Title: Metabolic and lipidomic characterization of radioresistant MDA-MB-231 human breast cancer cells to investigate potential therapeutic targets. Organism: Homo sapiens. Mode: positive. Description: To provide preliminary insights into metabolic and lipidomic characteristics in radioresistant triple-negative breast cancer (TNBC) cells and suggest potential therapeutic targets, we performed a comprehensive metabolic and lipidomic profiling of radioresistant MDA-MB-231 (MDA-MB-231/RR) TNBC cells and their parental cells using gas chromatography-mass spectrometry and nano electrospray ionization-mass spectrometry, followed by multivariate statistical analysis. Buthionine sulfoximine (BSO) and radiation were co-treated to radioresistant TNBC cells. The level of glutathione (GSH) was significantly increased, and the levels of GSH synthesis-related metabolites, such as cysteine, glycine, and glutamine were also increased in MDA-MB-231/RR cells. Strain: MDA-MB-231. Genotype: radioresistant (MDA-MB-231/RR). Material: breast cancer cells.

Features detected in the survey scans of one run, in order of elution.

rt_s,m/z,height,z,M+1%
85,816.3,3.4e4,-,-
85,563.3,3.2e4,-,-
85,810.5,2.7e4,-,-
85,774.6,2.6e4,-,-
85,1040.2,1.9e4,-,-
85,816.6,3.6e4,-,-
85,757.7,2.3e4,-,-
85,624.6,2.3e4,-,-
85,586.5,2.1e4,-,-
85,768.3,2.0e4,-,-
85,734.1,1.9e4,-,-
85,1086.4,1.9e4,-,-
85,762.4,3.6e4,-,-
85,798.3,2.9e4,-,-
85,797.3,2.6e4,-,-
85,640.6,2.4e4,-,-
85,775.8,2.2e4,1,72
85,704.2,2.2e4,-,-
85,687.9,2.1e4,-,-
85,772.7,1.9e4,-,-
85,642.3,1.9e4,-,-
85,809.8,1.9e4,-,-
85,785.1,3.6e4,-,-
85,734.5,3.0e4,-,-
85,797.9,2.6e4,-,-
85,607.0,2.2e4,-,-
85,958.0,2.0e4,-,-
85,1039.0,1.9e4,-,-
85,1033.9,2.5e4,-,-
85,685.2,2.5e4,-,-
85,806.4,2.3e4,1,56
85,777.2,2.2e4,-,-
85,632.8,2.0e4,-,-
85,734.9,2.0e4,-,-
85,821.0,3.8e4,-,-
85,578.2,2.9e4,-,-
85,614.6,2.8e4,-,-
85,595.7,2.7e4,-,-
85,703.5,2.6e4,-,-
85,824.5,2.3e4,-,-
85,986.4,2.3e4,-,-
85,769.4,2.1e4,-,-
85,1015.3,2.0e4,-,-
85,1036.0,3.1e4,-,-
85,746.4,2.6e4,-,-
85,824.0,2.3e4,-,-
85,583.0,2.2e4,-,-
85,812.6,2.0e4,-,-
85,720.9,2.0e4,-,-
85,836.3,2.0e4,-,-
85,817.6,3.0e4,-,-
85,586.4,2.3e4,-,-
85,623.1,2.3e4,-,-
85,579.8,2.1e4,-,-
85,565.2,1.9e4,-,-
86,798.5,3.0e4,-,-
86,833.8,2.5e4,-,-
86,622.9,2.3e4,-,-
86,842.8,2.3e4,-,-
86,791.3,2.0e4,-,-
86,564.3,1.9e4,-,-
86,814.9,2.8e4,-,-
86,584.6,2.7e4,-,-
86,776.5,2.4e4,-,-
86,920.7,2.2e4,1,76
86,814.3,2.1e4,-,-
86,1037.7,2.1e4,-,-
86,617.1,2.0e4,-,-
86,825.5,2.0e4,-,-
86,575.6,2.0e4,-,-
86,617.3,1.9e4,-,-
86,685.6,1.9e4,-,-
86,895.4,3.6e4,-,-
86,833.2,2.4e4,-,-
86,828.8,1.9e4,-,-
86,825.9,1.9e4,-,-
86,794.5,1.9e4,-,-
86,758.1,3.4e4,-,-
86,799.2,3.1e4,-,-
86,1008.7,2.8e4,-,-
86,792.4,2.3e4,-,-
86,795.4,2.1e4,-,-
86,744.3,2.0e4,-,-
86,686.3,2.0e4,-,-
86,508.4,1.9e4,-,-
86,1036.0,3.5e4,-,-
86,563.1,3.4e4,-,-
86,578.2,3.3e4,-,-
86,721.2,2.4e4,-,-
86,776.8,2.3e4,-,-
86,746.9,1.9e4,-,-
86,1038.0,2.4e4,-,-
86,596.1,2.4e4,-,-
86,719.9,2.1e4,-,-
86,1034.4,1.9e4,-,-
86,687.1,1.9e4,-,-
86,1040.9,1.9e4,-,-
86,593.1,3.5e4,-,-
86,576.9,3.2e4,-,-
86,782.5,2.6e4,-,-
